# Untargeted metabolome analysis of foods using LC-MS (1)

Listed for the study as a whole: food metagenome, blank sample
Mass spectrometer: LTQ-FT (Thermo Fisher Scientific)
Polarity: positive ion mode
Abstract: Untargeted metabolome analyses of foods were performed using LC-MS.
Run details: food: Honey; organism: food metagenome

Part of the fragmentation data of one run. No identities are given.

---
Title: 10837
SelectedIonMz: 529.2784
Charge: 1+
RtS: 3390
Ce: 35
m_z: [512.3348,247.0168,511.5814,265.9207,265.0918,248.2062,486.1457,378.3478,492.2738,494.0653,229.2376,342.3508,201.1349,350.2031,481.9398,230.0983,521.1724]
I: [100,21,20,17,14,13,12,12,12,11,11,6,5,5,4,4,4]

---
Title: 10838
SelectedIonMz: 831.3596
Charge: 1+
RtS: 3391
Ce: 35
m_z: [567.3309]
I: [100]

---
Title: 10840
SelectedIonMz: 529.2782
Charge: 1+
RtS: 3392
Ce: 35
m_z: [247.1217,510.8482,264.9695,511.5497,492.6684,228.9823,377.1211,493.4408,501.3874,455.3954,485.3308,514.9105,291.6798,159.2062,268.2036]
I: [100,93,88,43,20,15,10,8,6,6,5,5,5,5,5]

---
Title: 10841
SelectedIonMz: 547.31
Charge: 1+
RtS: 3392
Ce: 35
m_z: [529.1318,529.9681,389.3367,475.4586,265.2097,427.0954,223.2327,517.3827,503.3765,488.8175,487.2208,538.7418,472.1810,430.0294,533.2227,282.9008,544.9291,357.3833]
I: [100,50,34,26,17,17,15,15,15,14,14,12,12,12,9,8,8,7]

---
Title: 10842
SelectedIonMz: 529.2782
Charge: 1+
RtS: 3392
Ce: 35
m_z: [511.8809,247.1707,247.9789,264.9637,229.1198,266.0421,230.2257,469.2600,513.2221,493.7571,194.1886,267.0828,173.2236,200.9148,202.0851,206.0263,484.4479]
I: [100,96,67,61,36,28,24,16,12,11,9,6,5,5,5,4,4]

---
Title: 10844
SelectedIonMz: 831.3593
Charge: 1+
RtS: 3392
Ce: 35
m_z: [567.3245]
I: [100]

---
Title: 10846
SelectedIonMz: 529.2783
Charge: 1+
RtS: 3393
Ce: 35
m_z: [511.7205,247.0632,248.0791,512.5353,265.9402,493.8497,521.0800,264.8076,230.2357,522.1400,188.1468,452.3159,472.4103,498.3724,365.3845,445.6805,219.0731,476.5647]
I: [100,84,77,69,62,58,36,33,27,23,22,21,19,12,12,12,9,9]

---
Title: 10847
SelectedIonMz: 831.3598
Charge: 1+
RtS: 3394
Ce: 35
m_z: [567.3041]
I: [100]

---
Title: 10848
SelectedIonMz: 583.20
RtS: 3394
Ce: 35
m_z: [565.2556,319.0235,547.0939,564.3920,301.1362,521.1177,503.2241]
I: [100,51,19,13,9,5,4]

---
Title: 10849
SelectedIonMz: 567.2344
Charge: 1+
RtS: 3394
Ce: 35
m_z: [303.1373,549.3144,285.1298,320.8034,413.1827,548.6924,531.0938,523.3300,267.1909,259.2141,241.1662,239.2458]
I: [100,78,23,15,9,8,6,6,5,5,4,4]

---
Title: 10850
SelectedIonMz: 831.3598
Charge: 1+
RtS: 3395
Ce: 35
m_z: [568.2721,567.2924,814.2595]
I: [100,81,7]

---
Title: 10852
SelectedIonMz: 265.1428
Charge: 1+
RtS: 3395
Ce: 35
m_z: [247.0371,208.9799,219.0918,205.0363,229.1949,201.1560,187.1472]
I: [100,11,8,7,7,4,3]

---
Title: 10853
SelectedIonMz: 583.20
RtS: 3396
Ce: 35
m_z: [565.0878,319.0459,547.3100,301.1129,521.2632,503.3205]
I: [100,56,19,8,5,5]

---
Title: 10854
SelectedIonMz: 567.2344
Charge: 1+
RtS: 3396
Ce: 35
m_z: [303.1672,549.2132,285.1688,320.7817,239.2256,267.3248,441.2943,246.9832,241.1276,504.9543,523.0778]
I: [100,86,16,13,10,8,6,5,5,5,4]

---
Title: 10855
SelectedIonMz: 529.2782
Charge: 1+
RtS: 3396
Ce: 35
m_z: [266.0956,266.9032,248.1210,265.0466,494.9175,231.1660,513.4040,512.6641,514.4588,471.2704,440.8029,303.0139,249.2584,247.0732,229.2855,487.2663,457.0302,365.0895]
I: [100,71,60,57,44,38,38,35,33,24,21,19,16,15,14,13,13,12]

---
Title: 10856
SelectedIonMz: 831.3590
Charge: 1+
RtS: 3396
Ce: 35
m_z: [568.3168,567.2557,429.6772]
I: [100,54,3]

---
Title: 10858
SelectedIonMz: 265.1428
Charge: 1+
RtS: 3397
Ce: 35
m_z: [247.0541,209.0698,205.1139,219.1028,201.0658,229.1371]
I: [100,11,8,6,6,6]

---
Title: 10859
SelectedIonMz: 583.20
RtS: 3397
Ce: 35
m_z: [565.1879,319.0571,547.2289,301.0862,564.4982,503.1446,521.2896,275.1200]
I: [100,46,18,11,9,6,5,3]

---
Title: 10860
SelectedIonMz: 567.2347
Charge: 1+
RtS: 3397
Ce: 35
m_z: [303.1723,549.3211,285.0903,531.2113,523.4199,320.7260,413.3026,390.8873,239.0306]
I: [100,74,18,8,6,6,6,5,4]

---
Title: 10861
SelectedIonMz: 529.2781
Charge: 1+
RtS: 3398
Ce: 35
m_z: [513.4376,248.2956,309.2284,369.1768,248.9519,345.0963,514.3376,467.6643,449.4069,512.4791,490.0916,477.2908,399.2511,230.8299,426.9850,494.9758,485.0072,228.9798]
I: [100,50,45,42,36,33,29,29,29,26,24,22,22,22,20,19,19,15]

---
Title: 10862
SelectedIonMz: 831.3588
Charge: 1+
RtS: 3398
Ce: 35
m_z: [568.2949,567.3065,737.2142,814.5083,587.0694,303.2912,508.0828,585.9050,793.1601]
I: [100,93,8,7,6,6,6,4,4]

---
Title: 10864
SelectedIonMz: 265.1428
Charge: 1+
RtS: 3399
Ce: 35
m_z: [247.0322,209.0049,205.1362,229.0589,219.1734]
I: [100,8,6,5,3]

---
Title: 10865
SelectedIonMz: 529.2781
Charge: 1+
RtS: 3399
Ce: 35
m_z: [513.3925,459.4532,484.9671,395.2871,270.0074,434.6566,471.5457,522.2321,512.4100,444.5367,341.0461,246.7884,487.0209,495.1277,514.1266,469.9195,379.0310,265.7192]
I: [100,27,26,24,23,23,22,21,21,21,20,20,13,12,10,9,8,8]

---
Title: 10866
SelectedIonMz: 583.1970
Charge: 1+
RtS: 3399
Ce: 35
m_z: [438.3001,420.3939,565.1448,566.2227,319.0730,320.1688,548.1476,547.1579,301.1347,521.3079]
I: [100,99,65,48,39,13,11,10,6,4]

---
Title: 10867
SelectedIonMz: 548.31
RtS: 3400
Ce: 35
m_z: [530.1209,476.5610,303.2120,319.9026,483.3035,477.1797,521.9756,486.2379,442.1878,481.0661,529.1766,437.9636,515.3690,366.3045,278.1274,531.5323,512.4363,525.5068]
I: [100,47,26,23,23,21,20,16,16,16,16,15,14,13,12,9,7,7]

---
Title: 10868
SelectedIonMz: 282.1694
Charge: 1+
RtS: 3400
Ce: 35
m_z: [265.1485,266.0890,247.1746,237.1627,241.2321,248.2486,235.1315,254.9946,239.2777,223.0321,199.1909,168.8836,188.9740,268.2827]
I: [100,43,18,12,7,6,6,5,5,4,4,3,3,3]

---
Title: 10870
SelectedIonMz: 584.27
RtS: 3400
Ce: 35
m_z: [420.3686,438.2960,566.2089,565.3419,319.0991,320.1154,548.2122]
I: [100,92,44,21,16,13,7]

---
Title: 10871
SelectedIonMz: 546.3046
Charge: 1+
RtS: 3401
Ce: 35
m_z: [530.2798,458.9969,531.2415,246.9659,538.6364,427.4349,520.3856,351.1077,462.0694,470.2666,312.7531,240.2352,396.3062,512.9698,503.1526,488.5134]
I: [100,21,18,17,15,15,15,15,13,10,8,8,7,6,5,4]

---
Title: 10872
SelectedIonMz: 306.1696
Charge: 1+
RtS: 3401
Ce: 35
m_z: [288.2703,291.0581,270.1680,286.1633,292.3555,259.3258,177.0581,219.1203,228.0266,263.0812,188.0548,245.7938,261.1982,257.2552,284.8987,251.2314,204.2325,271.1685]
I: [100,44,40,39,39,20,15,11,11,11,10,10,9,8,8,8,7,6]

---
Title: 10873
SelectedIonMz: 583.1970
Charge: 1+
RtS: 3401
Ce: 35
m_z: [420.3512,565.1746,438.3245,566.1906,319.0432,547.1953,320.0886,548.2943,301.0475,503.2731,522.2709,521.1485,275.2283]
I: [100,92,88,48,43,14,14,9,5,4,4,4,3]

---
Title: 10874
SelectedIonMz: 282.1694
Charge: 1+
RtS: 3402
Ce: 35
m_z: [265.1035,265.9115,247.1157,237.1633,254.9679,274.2029,208.9941,187.2337,240.9352,183.0892,205.1070,223.1627,195.1957,266.7731,241.8374,199.1483,157.1004,228.9217]
I: [100,90,25,21,13,12,8,7,7,7,6,4,4,4,4,4,4,4]

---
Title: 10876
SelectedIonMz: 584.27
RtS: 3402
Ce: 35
m_z: [420.3309,438.3902,566.1533,320.1311,318.9874,548.1243,565.4205,301.1311,522.2230,275.1791]
I: [100,84,51,11,11,6,4,4,3,3]

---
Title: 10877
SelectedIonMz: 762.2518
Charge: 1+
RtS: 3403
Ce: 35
m_z: [743.9755,612.3537,503.5696,591.4071,732.7551,497.8997,670.5065,600.4266,367.3683,226.0726,603.8113,547.7027,357.2012,704.0602,681.3836,408.1735,449.8007,368.4192]
I: [100,51,38,36,34,33,30,28,24,19,18,17,17,17,16,11,11,11]

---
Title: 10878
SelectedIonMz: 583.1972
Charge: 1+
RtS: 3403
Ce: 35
m_z: [420.3609,438.3235,565.1745,566.2336,319.0248,320.1072,547.2232,548.1547,301.0762,521.1611,275.1843]
I: [100,86,72,49,43,14,10,9,6,5,4]

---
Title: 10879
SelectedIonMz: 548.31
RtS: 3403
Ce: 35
m_z: [530.3784,468.3658,487.4388,283.3197,512.3599,532.3410,240.0472,470.7509,266.3039,258.2777,343.2526,502.0543,435.1619,368.2002,517.7299,183.1097,423.3704,473.2103]
I: [100,17,16,14,12,11,9,9,8,7,7,6,6,6,6,5,5,5]

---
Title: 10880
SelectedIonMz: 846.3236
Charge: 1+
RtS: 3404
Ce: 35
m_z: [824.8937,582.9948,421.3721,784.3726,828.3780,667.4999,811.7540,758.1599,401.2369,506.3749,625.0972,803.3667,698.7265,639.1082,501.2182,387.1406,829.3881,826.8609]
I: [100,36,31,30,28,28,27,21,19,18,15,14,14,14,12,11,11,10]

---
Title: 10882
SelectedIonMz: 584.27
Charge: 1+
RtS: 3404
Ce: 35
m_z: [420.3300,438.3108,566.2582,319.0842,320.0737,548.1801,565.2877,522.1826]
I: [100,89,45,14,12,9,9,3]

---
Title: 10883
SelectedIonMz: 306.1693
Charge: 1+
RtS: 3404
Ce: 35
m_z: [288.1716,289.0548,296.3494,180.9902,114.9194,270.9267,220.0366,135.0204,260.1790,275.3413,192.0705,257.1501,194.8345,248.2189]
I: [100,57,38,24,19,19,18,13,13,11,8,8,7,5]

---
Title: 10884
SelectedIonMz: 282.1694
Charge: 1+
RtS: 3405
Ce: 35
m_z: [265.0858,265.9537,247.3011,236.8759,205.1326,177.1364,228.9670,248.2202,222.9155,163.0905,169.1261,241.2124,149.1042,252.2878,255.2839,189.2204,135.1779,184.9940]
I: [100,54,35,7,6,6,6,5,5,5,5,5,5,5,4,4,4,3]

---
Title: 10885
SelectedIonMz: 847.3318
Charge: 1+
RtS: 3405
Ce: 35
m_z: [829.1899,767.3290,601.2415,714.4980,690.0993,667.5861,693.5908,727.2217,706.6649,692.2071,562.9214,415.3687,820.9438,572.7849,757.3011,636.3148,830.2256,697.4062]
I: [100,86,73,68,66,62,60,53,50,45,39,39,29,29,28,25,20,20]

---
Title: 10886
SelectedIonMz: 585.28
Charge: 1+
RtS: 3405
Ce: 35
m_z: [420.3282,438.2946,439.3004,421.3544,566.9954,321.1345,320.2069,275.1293,319.2449,549.2089]
I: [100,68,56,54,29,28,7,4,4,4]

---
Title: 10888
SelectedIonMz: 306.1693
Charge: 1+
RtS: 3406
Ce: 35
m_z: [288.0045,288.7849,271.1707,260.1220,265.0683,228.1450,287.0960,252.2992,234.2785,264.1957,161.0310,269.3227,246.1440,278.1510,230.2478,154.8708,209.2361,270.1346]
I: [100,49,20,18,17,17,13,13,12,11,9,8,8,7,7,7,6,5]

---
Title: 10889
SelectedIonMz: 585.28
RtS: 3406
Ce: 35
m_z: [420.3838,438.2921,421.4353,439.3853,321.2010,567.1608,320.0844,566.0710,549.1508]
I: [100,78,59,54,23,22,6,5,4]

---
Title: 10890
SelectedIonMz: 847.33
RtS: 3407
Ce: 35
m_z: [829.4024,820.2415,583.5834,817.3597,614.8513,717.6745,573.3793,463.4720,760.6921,383.1829,492.4225,826.6634]
I: [100,64,49,45,36,35,29,21,21,18,10,10]

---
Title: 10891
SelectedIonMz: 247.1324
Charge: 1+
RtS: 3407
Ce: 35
m_z: [230.2037,229.2544,188.1212,192.0300,202.1623,212.1469,191.0236,187.1275,201.1627]
I: [100,27,18,15,11,9,8,7,4]

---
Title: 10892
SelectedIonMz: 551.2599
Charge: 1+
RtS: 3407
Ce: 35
m_z: [307.1678,289.2277,535.2964,288.2319,287.1581,325.0952,421.1741,473.3668,534.6042,271.1825]
I: [100,33,29,27,11,7,5,4,3,3]

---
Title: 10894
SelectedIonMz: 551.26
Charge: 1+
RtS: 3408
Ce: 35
m_z: [287.1819,533.3090,515.2747,489.2994]
I: [100,14,5,4]

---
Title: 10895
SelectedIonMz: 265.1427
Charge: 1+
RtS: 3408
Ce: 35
m_z: [248.1341,220.2010,209.0037,230.2040,202.2004,206.1402,212.2178,209.9537,251.3140,181.1390,163.8897,189.2167,222.0391,204.2468,222.9666,234.8939,192.2222,163.0488]
I: [100,35,29,26,22,17,12,8,6,6,5,5,5,4,4,4,3,3]

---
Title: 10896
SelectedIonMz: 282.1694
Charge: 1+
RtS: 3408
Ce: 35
m_z: [265.1504,264.2285,247.1819,226.0767]
I: [100,18,9,5]

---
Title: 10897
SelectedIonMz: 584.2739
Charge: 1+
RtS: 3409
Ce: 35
m_z: [421.3192,439.3756,420.3465,438.2956,321.1384,567.2348,319.0345,275.2616,320.1891,549.0543]
I: [100,95,74,67,32,28,5,4,4,4]

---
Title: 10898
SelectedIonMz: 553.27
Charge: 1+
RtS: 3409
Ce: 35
m_z: [307.0476,289.1518,535.0347,288.1813,287.1757,271.0919,324.8170,517.1159,263.1591,525.4230,382.1724,495.5535]
I: [100,39,37,28,24,13,8,6,5,4,3,3]

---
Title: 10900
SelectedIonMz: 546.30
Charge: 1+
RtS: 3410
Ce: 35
m_z: [528.4620,518.5946,511.3846,502.4446,380.9659,484.3337,361.3237,410.3978,416.3381,491.9675,520.3913,512.3076,362.1071,426.0948,472.2873,432.3720]
I: [100,80,70,49,47,45,29,23,21,18,16,15,11,10,8,7]

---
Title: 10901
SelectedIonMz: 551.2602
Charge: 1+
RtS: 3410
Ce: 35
m_z: [287.2233,533.3038]
I: [100,6]

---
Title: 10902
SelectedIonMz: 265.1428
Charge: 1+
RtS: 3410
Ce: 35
m_z: [248.1043,230.0833,209.9913,238.2547,206.1463,220.2579,219.0526,151.8037]
I: [100,23,15,14,11,9,5,4]

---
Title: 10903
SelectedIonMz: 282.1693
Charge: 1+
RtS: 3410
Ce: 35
m_z: [264.8514,246.9647,254.1734]
I: [100,6,4]

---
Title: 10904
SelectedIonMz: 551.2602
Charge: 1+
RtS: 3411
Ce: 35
m_z: [287.1447,288.2064,534.4013,533.4557,490.2529,489.3322,515.4297,516.4040,436.7336]
I: [100,88,26,24,7,6,6,5,3]

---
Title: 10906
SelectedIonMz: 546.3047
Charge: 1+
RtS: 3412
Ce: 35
m_z: [528.1315,536.9564,498.2310,509.2794,282.1292,429.9621,529.7446]
I: [100,35,24,20,12,12,11]

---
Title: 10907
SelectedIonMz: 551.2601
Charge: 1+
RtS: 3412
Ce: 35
m_z: [287.1259,533.3719,515.1149]
I: [100,9,4]

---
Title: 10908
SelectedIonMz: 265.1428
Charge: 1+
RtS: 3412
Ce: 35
m_z: [248.0355,230.0019,220.1200,205.8996,257.0202,209.9758,208.9202,249.0406,185.0814]
I: [100,21,13,10,5,5,4,4,3]

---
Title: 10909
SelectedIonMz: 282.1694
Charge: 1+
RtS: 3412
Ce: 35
m_z: [264.9703,264.2870,247.1415,254.0710,241.1506]
I: [100,30,10,4,3]
